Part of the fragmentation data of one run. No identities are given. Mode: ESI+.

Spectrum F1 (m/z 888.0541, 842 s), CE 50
<mass>103.9950 168.6954 193.8999 447.5968 885.3789</mass>
<intensity>1.000 0.711 0.707 0.759 0.748</intensity>

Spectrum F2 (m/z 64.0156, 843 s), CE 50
<mass>63.3668</mass>
<intensity>1.000</intensity>

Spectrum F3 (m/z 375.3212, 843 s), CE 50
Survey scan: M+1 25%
<mass>94.0792 108.0177 152.8816 213.9762</mass>
<intensity>0.907 0.824 0.760 1.000</intensity>

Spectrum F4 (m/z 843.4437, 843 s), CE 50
<mass>767.4459 834.4574</mass>
<intensity>1.000 0.748</intensity>

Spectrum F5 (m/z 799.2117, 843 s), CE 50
<mass>443.7479</mass>
<intensity>1.000</intensity>

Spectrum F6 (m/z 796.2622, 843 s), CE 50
<mass>84.0807 110.0715 129.1030 686.5450</mass>
<intensity>0.401 1.000 0.235 0.186</intensity>

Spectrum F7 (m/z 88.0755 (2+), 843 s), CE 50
<mass>43.0179 70.0650 88.0757 170.3487</mass>
<intensity>0.222 0.531 1.000 0.080</intensity>

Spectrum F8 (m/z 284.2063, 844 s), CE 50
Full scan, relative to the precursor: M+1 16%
<mass>70.0688 139.1311 182.8336 200.0541</mass>
<intensity>1.000 0.935 0.890 0.916</intensity>

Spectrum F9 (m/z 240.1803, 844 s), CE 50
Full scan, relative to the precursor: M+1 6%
<mass>65.5177 89.2455 210.9885</mass>
<intensity>0.882 0.860 1.000</intensity>

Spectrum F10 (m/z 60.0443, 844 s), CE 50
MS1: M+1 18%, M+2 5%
<mass>42.0337 43.0178 43.6448 55.3428 60.0443</mass>
<intensity>0.022 0.356 0.011 0.011 1.000</intensity>

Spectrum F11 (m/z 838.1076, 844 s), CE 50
<mass>161.9033 676.2871</mass>
<intensity>0.818 1.000</intensity>

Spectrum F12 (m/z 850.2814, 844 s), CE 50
<mass>110.0713 121.3560 390.9728</mass>
<intensity>1.000 0.212 0.270</intensity>

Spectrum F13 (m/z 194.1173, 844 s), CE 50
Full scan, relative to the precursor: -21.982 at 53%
<mass>58.0652 66.9014 107.0495 135.0440 194.1175</mass>
<intensity>0.232 0.078 0.298 1.000 0.597</intensity>

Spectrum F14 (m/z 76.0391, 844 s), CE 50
<mass>49.9480</mass>
<intensity>1.000</intensity>

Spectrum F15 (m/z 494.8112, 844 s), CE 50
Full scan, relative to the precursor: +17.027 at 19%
<mass>113.9589 114.9479 135.1756 346.1080</mass>
<intensity>0.731 0.755 0.775 1.000</intensity>

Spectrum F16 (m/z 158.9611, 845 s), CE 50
<mass>49.1117 62.7985 72.0809 77.1794</mass>
<intensity>0.764 0.899 1.000 0.835</intensity>

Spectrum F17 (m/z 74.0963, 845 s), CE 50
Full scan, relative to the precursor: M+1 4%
<mass>46.0651 74.0964</mass>
<intensity>0.110 1.000</intensity>

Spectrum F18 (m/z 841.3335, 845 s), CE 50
<mass>467.1864 476.2581 654.3571 655.3644 726.3906 767.4385 772.9138</mass>
<intensity>0.527 0.410 1.000 0.425 0.568 0.838 0.513</intensity>

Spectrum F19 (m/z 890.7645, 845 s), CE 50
<mass>453.2085 484.2877 497.2142 553.3098 637.3312 654.3564 702.1788 727.8972 767.4445 768.4418 772.4271 820.4918 840.4280</mass>
<intensity>0.347 0.368 0.350 0.504 0.388 0.880 0.330 0.338 1.000 0.483 0.919 0.422 0.309</intensity>

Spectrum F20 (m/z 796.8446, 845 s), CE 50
<mass>607.5683 672.6044 676.3477 774.5054</mass>
<intensity>0.852 0.940 1.000 0.969</intensity>

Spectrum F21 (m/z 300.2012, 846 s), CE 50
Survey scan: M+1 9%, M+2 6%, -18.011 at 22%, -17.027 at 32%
<mass>205.7392 228.4250 250.2842</mass>
<intensity>0.751 1.000 0.848</intensity>

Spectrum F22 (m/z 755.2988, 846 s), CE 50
<mass>97.1230 266.9122 404.0834 454.7525</mass>
<intensity>0.811 0.891 0.876 1.000</intensity>

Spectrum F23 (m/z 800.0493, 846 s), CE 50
<mass>456.2059 583.9735</mass>
<intensity>0.982 1.000</intensity>

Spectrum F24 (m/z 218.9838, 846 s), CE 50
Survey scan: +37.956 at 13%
<mass>71.8068 79.1257 89.1244 117.5869 173.4672</mass>
<intensity>1.000 0.813 0.805 0.929 0.867</intensity>

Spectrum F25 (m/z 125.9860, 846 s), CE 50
<mass>48.3763 50.3248 82.1227 84.9598 108.0446</mass>
<intensity>0.251 0.258 0.276 0.501 1.000</intensity>

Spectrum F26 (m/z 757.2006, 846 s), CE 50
<mass>592.3342</mass>
<intensity>1.000</intensity>

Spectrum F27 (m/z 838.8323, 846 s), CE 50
<mass>110.0716 133.3512 164.5298 228.4267</mass>
<intensity>0.857 0.741 0.762 1.000</intensity>

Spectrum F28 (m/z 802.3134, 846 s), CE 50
<mass>84.0810 103.0547 110.0714 129.1021 638.6031</mass>
<intensity>0.781 0.341 1.000 0.449 0.314</intensity>

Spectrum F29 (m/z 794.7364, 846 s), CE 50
<mass>91.9901 115.3867</mass>
<intensity>0.922 1.000</intensity>

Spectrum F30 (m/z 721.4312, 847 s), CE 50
<mass>84.0808 86.0966 110.0716 120.0807 217.8346 493.1541</mass>
<intensity>0.500 0.361 1.000 0.405 0.271 0.311</intensity>

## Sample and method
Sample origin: Homo sapiens (uninfected)
Mass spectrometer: Thermo Orbitrap Exploris 240
Health: uninfected
Dose: 41 µM
Time: 8 h
Material: red blood cells
Sample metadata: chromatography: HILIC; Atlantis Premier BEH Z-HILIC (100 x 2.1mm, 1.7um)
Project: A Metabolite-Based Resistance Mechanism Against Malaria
